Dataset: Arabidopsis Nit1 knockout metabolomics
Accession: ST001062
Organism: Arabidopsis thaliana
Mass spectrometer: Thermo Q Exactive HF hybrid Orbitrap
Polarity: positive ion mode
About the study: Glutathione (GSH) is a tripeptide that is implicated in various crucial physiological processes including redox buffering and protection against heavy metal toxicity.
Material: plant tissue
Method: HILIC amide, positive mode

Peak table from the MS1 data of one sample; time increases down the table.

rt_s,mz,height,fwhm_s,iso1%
602,123.0405,5.4e6,2,9
602,192.0621,5.3e6,2,12
602,355.9805,3.9e6,2,35
602,72.0809,3.5e6,10,-
602,337.9699,3.2e6,2,-
602,95.0440,2.2e6,2,-
602,82.0139,2.2e6,3,12
602,423.9555,2.1e6,2,-
602,83.0376,2.1e6,2,-
602,309.9750,1.9e6,2,32
602,378.9965,1.8e6,2,38
602,171.0436,1.7e6,4,-
602,155.0303,1.5e6,3,-
602,94.5456,1.5e6,2,-
602,338.9712,1.4e6,2,-
602,73.5319,1.3e6,2,-
602,170.0464,1.3e6,3,-
602,424.9565,1.2e6,2,-
602,425.9531,1.1e6,2,-
602,405.0101,6.9e6,2,10
602,316.9780,6.0e6,2,30
602,221.0081,5.5e6,2,11
602,589.0326,5.0e6,2,28
602,584.0896,4.2e6,2,19
602,422.0367,2.6e6,2,-
602,244.0241,2.5e6,2,17
602,179.9814,1.4e6,3,10
602,293.9619,1.2e6,2,-
602,161.9708,1.0e6,3,-
603,111.0114,5.2e6,3,-
603,427.0958,1.0e6,2,-
603,112.1122,5.7e6,3,-
606,112.1122,6.7e6,3,8
606,72.0810,3.8e6,4,-
606,147.1627,3.0e6,8,-
606,184.0736,7.5e6,14,6
606,100.0759,6.3e6,2,-
606,156.0770,2.5e6,5,-
606,318.0684,2.0e6,2,35
606,337.1723,1.4e6,3,16
606,275.2082,1.4e6,3,15
606,413.2137,1.3e6,2,-
606,164.0742,1.2e6,12,-
606,84.0809,1.0e6,10,-
607,112.1122,5.1e6,10,-
608,100.0758,7.7e6,4,-
608,88.0759,7.1e6,5,-
610,84.0446,2.5e6,4,-
610,234.1816,1.4e6,6,11
610,88.0758,6.8e6,2,-
610,128.0194,3.9e6,8,-
611,118.0866,2.9e6,3,-
613,536.1830,1.0e6,3,22
613,147.0765,1.9e6,12,-
614,118.0864,3.3e6,6,-
614,74.0967,2.0e6,2,-
614,116.0708,1.3e6,27,-
614,88.0759,7.1e6,5,5
614,130.0501,4.2e6,3,-
614,100.0759,7.7e6,7,-
615,74.0966,2.0e6,3,-
617,90.0551,1.2e6,25,-
617,143.9970,1.7e6,3,-
618,72.0809,3.1e6,2,-
618,112.1122,6.0e6,4,7
618,185.0236,2.0e6,6,-
618,90.5260,1.5e6,4,-
618,129.9792,1.2e6,4,-
619,143.9971,7.5e6,6,3
619,255.9445,3.6e6,4,7
619,214.9178,3.2e6,4,3
619,273.9551,1.7e6,4,-
619,99.5313,1.4e6,4,-
619,296.9711,1.1e6,3,-
619,232.9285,1.6e6,4,-
620,88.0759,6.5e6,2,-
622,163.1330,2.6e6,110,-
622,84.0446,2.5e6,4,-
622,102.0551,2.0e6,3,-
624,88.0759,7.4e6,4,5
625,143.9971,3.4e6,2,-
625,308.2184,5.6e6,21,16
625,112.1122,5.0e6,11,-
625,203.2234,3.6e6,7,9
625,102.0551,2.0e6,2,-
625,88.0758,6.9e6,4,5
626,130.0501,3.2e6,4,-
628,118.0653,1.6e6,8,-
628,123.0554,1.4e6,21,11
629,118.0864,3.2e6,5,-
629,84.0445,2.4e6,7,-
630,84.9598,4.7e6,4,-
632,88.0758,7.4e6,4,-
632,118.0864,3.0e6,3,-
634,118.0864,3.0e6,2,-
635,130.0501,3.6e6,10,-
635,102.0551,1.9e6,3,-
637,88.0759,7.7e6,6,-
637,118.0864,3.4e6,3,-
637,84.0446,2.6e6,10,5
637,74.0966,2.2e6,3,-
637,61.0400,2.1e6,6,-
637,72.0809,1.9e6,13,-
638,84.9599,2.8e6,2,-
640,118.0653,1.6e6,6,-
640,74.0965,1.9e6,4,-
642,84.9598,2.8e6,20,-
645,61.0399,2.1e6,7,-
645,90.0551,1.1e6,5,-
647,88.0758,7.6e6,12,-
647,72.0809,1.3e6,8,-
647,116.0708,1.0e6,17,-
648,158.0272,6.3e6,190,-
649,61.0399,2.1e6,2,-
649,118.0864,3.5e6,10,-
649,84.0445,2.3e6,2,-
649,102.0551,1.9e6,6,-
649,132.0479,1.2e6,10,-
650,123.0554,1.2e6,17,-
650,74.0965,1.8e6,4,-
650,118.0653,1.7e6,4,-
650,112.1122,1.6e6,9,-
651,118.0864,3.2e6,3,-
651,74.0966,1.8e6,2,-
653,61.0400,2.1e6,9,-
653,102.0551,1.7e6,1,-
654,118.0653,1.6e6,4,-
655,72.0810,1.4e6,2,-
657,102.0551,1.8e6,5,-
657,74.0966,1.9e6,6,-
658,175.1192,2.4e6,41,-
658,214.0994,1.1e6,9,-
659,118.0653,1.5e6,4,-
660,74.0602,1.2e6,4,-
662,84.0445,2.5e6,11,-
662,118.0653,1.6e6,4,-
662,118.0864,3.3e6,5,-
664,130.0500,4.1e6,28,7
664,146.0812,1.1e6,9,-
664,112.1122,1.0e6,10,-
665,88.0758,8.0e6,17,-
665,74.0965,2.1e6,9,-
666,118.0653,1.6e6,5,-
666,123.0554,1.1e6,13,-
667,118.0864,3.6e6,5,7
667,61.0399,2.3e6,10,-
667,102.0551,2.0e6,22,-
667,84.9598,1.2e6,4,-
668,147.0765,1.4e6,18,-
669,118.0864,3.5e6,4,-
670,118.0653,1.6e6,6,-
672,61.0400,2.7e6,4,-
673,88.0758,8.6e6,6,-
673,84.0446,2.5e6,6,-
673,129.1387,2.1e6,3,-
673,74.0966,2.0e6,5,-
673,74.0602,1.4e6,12,-
673,90.0551,1.1e6,10,-
673,118.0653,1.6e6,4,-
675,125.9864,2.0e6,3,-
675,129.1388,1.8e6,3,-
676,61.0400,2.5e6,3,-
676,74.0602,1.1e6,9,-
676,130.0501,3.7e6,17,-
677,141.0005,2.1e6,95,-
677,61.0400,1.8e6,3,-
677,88.0759,7.8e6,2,-
677,61.0400,2.4e6,4,-
677,125.9865,1.9e6,4,-
677,129.1388,1.5e6,7,-
680,88.0758,7.4e6,2,-
681,61.0400,2.1e6,1,-
683,118.0864,4.2e6,2,-
683,129.1387,1.7e6,2,-
683,88.0758,8.5e6,5,-
683,125.9864,2.0e6,19,-
683,118.0653,1.7e6,9,-
683,123.0554,1.1e6,13,-
684,129.1387,2.0e6,2,-
685,147.0765,1.2e6,16,-
686,84.0446,2.1e6,3,7
687,61.0399,2.4e6,6,-
687,88.0758,8.7e6,16,-
687,160.0792,1.9e6,76,-
687,129.1387,1.3e6,3,-
687,191.1215,1.2e6,46,-
688,130.0501,4.0e6,25,-
688,84.0445,2.5e6,3,6
688,74.0965,1.8e6,4,-
688,118.0653,1.5e6,5,-
690,118.0864,4.0e6,7,-
690,84.0445,2.5e6,7,-
690,102.0551,1.9e6,9,-
690,74.0965,1.9e6,4,-
690,74.0602,1.2e6,8,-
691,214.1013,1.1e6,26,-
692,118.0864,3.8e6,6,-
692,118.0653,1.6e6,16,-
692,132.0479,1.3e6,74,9
693,123.0554,1.1e6,13,-
694,129.1388,1.1e6,17,-
696,84.0445,2.4e6,6,-
697,61.0400,2.3e6,8,-
697,74.0965,1.8e6,5,-
698,259.1478,1.2e6,86,-
698,118.0864,3.4e6,3,-
700,61.0400,2.6e6,3,-
700,74.0966,1.9e6,2,-
700,102.0551,1.8e6,16,5
701,74.0965,1.6e6,2,-
702,177.0872,1.1e6,77,-
702,84.0446,2.4e6,9,-
702,74.0602,1.2e6,16,-
703,88.0758,8.3e6,4,-
703,61.0400,2.2e6,2,-
705,61.0400,2.6e6,4,-
707,74.0966,1.9e6,6,-
709,118.0864,3.2e6,6,-
709,61.0399,2.5e6,6,-
710,84.0445,2.0e6,3,-
711,118.0864,3.2e6,2,-
711,163.1330,2.5e6,195,-
713,88.0758,8.2e6,18,-
713,84.0445,2.4e6,2,-
713,74.0965,1.9e6,13,-
713,118.0653,1.7e6,4,-
713,118.0864,3.5e6,3,-
715,141.0006,2.2e6,96,-
716,102.0551,1.3e6,3,-
718,84.0445,1.9e6,5,-
720,118.0864,3.4e6,5,-
720,61.0400,2.5e6,5,-
720,84.0445,2.0e6,6,-
720,118.0653,1.8e6,7,-
720,102.0551,1.3e6,6,-
722,203.2233,1.5e6,56,-
724,118.0864,3.2e6,5,-
726,118.0653,1.7e6,5,-
729,118.0864,3.2e6,3,-
730,61.0400,2.4e6,3,-
732,74.0965,1.5e6,2,-
733,147.0765,1.1e6,27,-
734,118.0864,3.0e6,4,-
734,61.0399,2.5e6,2,-
736,61.0399,2.4e6,2,-
736,102.0551,1.3e6,5,-
737,88.0758,7.0e6,14,-
737,74.0965,1.8e6,9,-
737,118.0653,1.7e6,13,-
737,118.0864,3.3e6,4,-
739,102.0551,1.3e6,4,-
740,118.0864,2.9e6,4,-
742,61.0399,2.4e6,5,-
742,84.0445,1.8e6,11,-
743,130.0501,2.7e6,4,-
744,146.1653,8.0e6,8,-
744,118.0864,2.9e6,6,-
744,61.0399,2.1e6,5,-
744,146.0812,1.1e6,11,-
745,88.0758,6.5e6,32,-
747,61.0400,2.2e6,6,-
748,118.0864,2.8e6,3,-
750,84.0446,1.7e6,10,-
750,84.0445,1.7e6,3,-
751,74.0967,1.2e6,3,-
752,118.0864,3.0e6,5,-
752,61.0400,2.2e6,6,-
753,74.0966,1.5e6,3,-
756,146.1653,7.9e6,6,-
756,118.0864,2.8e6,3,-
756,146.0813,1.1e6,7,-
758,61.0400,2.2e6,3,1
758,84.0445,1.7e6,1,-
759,118.0864,2.7e6,3,-
759,146.0812,1.1e6,7,-
759,118.0653,1.9e6,23,-
761,147.0765,1.6e6,28,-
762,146.1653,5.0e6,2,-
763,118.0864,2.9e6,4,-
764,74.0965,1.3e6,3,-
767,118.0864,2.5e6,6,-
768,61.0400,2.3e6,9,-
770,84.0446,1.8e6,6,-
770,74.0966,1.5e6,1,-
770,146.0813,1.1e6,5,-
771,61.0400,2.1e6,9,-
771,74.0966,1.4e6,3,-
773,74.0967,1.5e6,3,-
774,146.0812,1.1e6,5,-
776,100.0758,8.3e6,178,-
776,147.0765,1.9e6,29,-
781,118.0653,1.9e6,6,-
781,88.0758,5.6e6,7,-
781,61.0400,2.4e6,10,-
781,118.0864,2.3e6,2,-
781,84.0446,1.8e6,12,-
782,146.1653,3.7e6,12,-
783,74.0966,1.5e6,10,-
783,146.0812,1.2e6,13,-
785,118.0864,2.3e6,3,-
785,84.0445,1.8e6,4,-
786,118.0654,1.8e6,3,-
788,118.0864,2.2e6,5,-
788,61.0399,2.2e6,7,-
788,74.0966,1.4e6,6,-
791,84.0445,1.6e6,5,-
791,74.0965,1.3e6,2,-
792,118.0864,2.1e6,5,-
793,146.0813,1.0e6,5,-
794,88.0758,5.0e6,3,-
794,118.0653,1.8e6,2,9
794,74.0966,1.2e6,3,-
795,130.0501,2.5e6,2,-
796,84.0446,1.6e6,6,-
796,74.0966,1.4e6,2,-
797,61.0400,2.0e6,3,-
799,61.0400,1.8e6,2,-
799,74.0966,1.2e6,2,-
801,74.0965,1.5e6,7,-
801,61.0399,2.0e6,3,-
801,84.0445,1.8e6,3,-
801,118.0864,1.7e6,6,-
802,74.0965,1.3e6,2,-
803,141.0006,1.6e6,4,-
803,118.0653,1.8e6,14,-
804,84.0445,1.7e6,6,-
804,146.0812,1.1e6,8,-
805,88.0758,5.0e6,5,-
805,61.0400,1.8e6,5,-
807,118.0864,1.7e6,6,-
809,147.0766,1.2e6,5,-
810,146.0813,1.1e6,2,-
810,61.0400,1.8e6,11,-
810,84.0446,1.6e6,3,-
812,118.0653,1.9e6,5,-
812,74.0966,1.2e6,6,-
814,147.0765,1.1e6,20,-
816,88.0758,4.7e6,7,-
816,74.0966,1.2e6,7,-
817,100.0758,8.0e6,3,-
818,118.0653,1.8e6,5,-
818,118.0864,1.2e6,2,-
819,61.0399,1.8e6,1,-
820,118.0864,1.3e6,4,-
821,88.0758,4.4e6,3,-
821,61.0400,1.7e6,3,-
825,74.0966,1.2e6,5,-
825,88.0758,4.3e6,4,-
826,84.0445,1.5e6,4,-
828,88.0758,4.2e6,3,-
828,61.0399,1.9e6,9,-
828,74.0965,1.4e6,5,-
830,84.0445,1.4e6,4,-
832,84.0445,1.4e6,4,-
832,61.0399,1.6e6,5,-
835,84.0446,1.2e6,1,-
836,118.0654,1.8e6,3,-
838,88.0758,4.3e6,4,-
838,61.0399,1.6e6,3,-
839,84.0445,1.2e6,2,-
842,88.0758,4.2e6,3,-
844,88.0758,4.1e6,1,-
844,74.0965,1.4e6,3,-
845,88.0758,4.3e6,2,-
846,61.0399,1.6e6,9,-
846,84.0446,1.3e6,20,-
846,92.0370,1.2e6,8,-
848,118.0654,1.9e6,3,-
849,61.0400,1.4e6,3,-
850,88.0759,4.1e6,5,-
851,61.0400,1.4e6,2,-
852,118.0653,2.1e6,8,-
853,61.0400,1.3e6,2,-
855,61.0400,1.5e6,1,-
855,74.0966,1.7e6,6,6
856,88.0758,4.2e6,5,-
856,61.0400,1.5e6,9,-
857,88.0759,4.2e6,2,-
858,88.0758,4.3e6,2,-
858,84.0446,1.1e6,4,-
859,118.0653,2.0e6,12,-
861,74.0966,1.9e6,5,-
862,88.0759,4.3e6,7,-
864,74.0966,1.9e6,11,-
864,61.0400,1.2e6,3,-
865,144.9824,1.1e6,29,-
868,61.0399,1.2e6,3,-
869,88.0758,4.2e6,4,-
870,144.9824,1.1e6,10,-
871,118.0653,1.7e6,2,-
872,61.0400,1.1e6,3,-
873,61.0400,1.2e6,2,-
873,88.0758,4.2e6,2,-
874,74.0966,1.2e6,4,-
876,118.0654,1.6e6,3,-
877,61.0400,1.2e6,4,-
879,74.0965,1.1e6,4,-
880,92.0370,1.1e6,2,-
882,88.0758,4.1e6,3,-
882,92.0370,1.2e6,4,7
883,61.0399,1.1e6,5,-
888,88.0758,4.1e6,7,-
888,118.0654,1.6e6,3,-
888,74.0966,1.1e6,5,-
889,74.0965,1.0e6,8,-
892,88.0758,4.0e6,9,-
893,61.0399,1.2e6,5,-
893,92.0370,1.4e6,3,-
896,92.0370,1.1e6,3,-
898,61.0399,1.2e6,1,-
